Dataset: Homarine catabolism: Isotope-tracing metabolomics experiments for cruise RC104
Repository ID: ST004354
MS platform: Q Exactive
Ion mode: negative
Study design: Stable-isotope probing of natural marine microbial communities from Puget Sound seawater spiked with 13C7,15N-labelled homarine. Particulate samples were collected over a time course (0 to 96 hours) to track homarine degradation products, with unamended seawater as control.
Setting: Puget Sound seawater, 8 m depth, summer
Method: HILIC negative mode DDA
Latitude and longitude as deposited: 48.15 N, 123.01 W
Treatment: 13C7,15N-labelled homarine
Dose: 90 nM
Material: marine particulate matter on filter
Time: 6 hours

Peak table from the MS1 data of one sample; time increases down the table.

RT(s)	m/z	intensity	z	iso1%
1466	184.0719	1.1e5	-	-
1466	115.0388	8.5e4	-	-
1467	747.7868	1.1e5	-	-
1467	162.9975	7.7e4	-	-
1467	140.0341	1.1e5	-	-
1468	548.8282	1.1e5	-	-
1468	122.0428	8.8e4	-	-
1468	228.0386	7.5e4	-	-
1469	160.0619	9.5e4	-	-
1470	311.9062	8.9e4	-	-
1470	864.7174	8.5e4	-	-
1471	232.0836	1.1e5	-	-
1471	503.8233	7.7e4	-	-
1473	231.9422	1.1e5	-	-
1473	131.0450	9.2e4	-	-
1473	574.8190	7.7e4	-	-
1474	151.0251	1.0e5	-	-
1474	125.0708	8.1e4	-	-
1474	118.0034	7.8e4	-	-
1474	153.0488	7.7e4	-	-
1475	229.8285	7.1e4	-	-
1476	855.7247	1.1e5	-	-
1478	203.9860	1.1e5	-	-
1478	216.0885	1.1e5	-	-
1478	138.0185	1.1e5	-	-
1479	206.0565	9.6e4	-	-
1480	527.3304	1.1e5	-	-
1480	410.3675	1.1e5	-	-
1480	486.8544	1.0e5	-	-
1480	160.9532	8.6e4	-	-
1481	630.8320	1.1e5	-	-
1481	108.0442	1.0e5	-	-
1482	89.0231	9.3e4	-	-
1482	159.0401	9.0e4	-	-
1483	311.9063	1.1e5	-	-
1483	383.8888	1.1e5	-	-
1483	162.4231	9.6e4	-	-
1483	148.0141	9.3e4	-	-
1483	157.0609	8.2e4	-	-
1483	690.2746	7.7e4	-	-
1484	132.0291	1.1e5	-	-
1484	163.4976	1.1e5	-	-
1484	140.0341	9.8e4	-	-
1484	143.9904	9.5e4	-	-
1485	727.7776	1.1e5	-	-
1485	508.8472	1.1e5	-	-
1485	416.8987	1.0e5	-	-
1485	151.0138	1.0e5	-	-
1486	151.9567	9.3e4	-	-
1487	134.9720	1.2e5	-	-
1487	455.8474	8.5e4	-	-
1488	378.8731	6.7e4	-	-
1489	693.7622	1.1e5	-	-
1490	337.3893	9.2e4	-	-
1491	168.0768	1.1e5	-	-
1491	151.0251	8.5e4	-	-
1492	162.9207	7.2e4	-	-
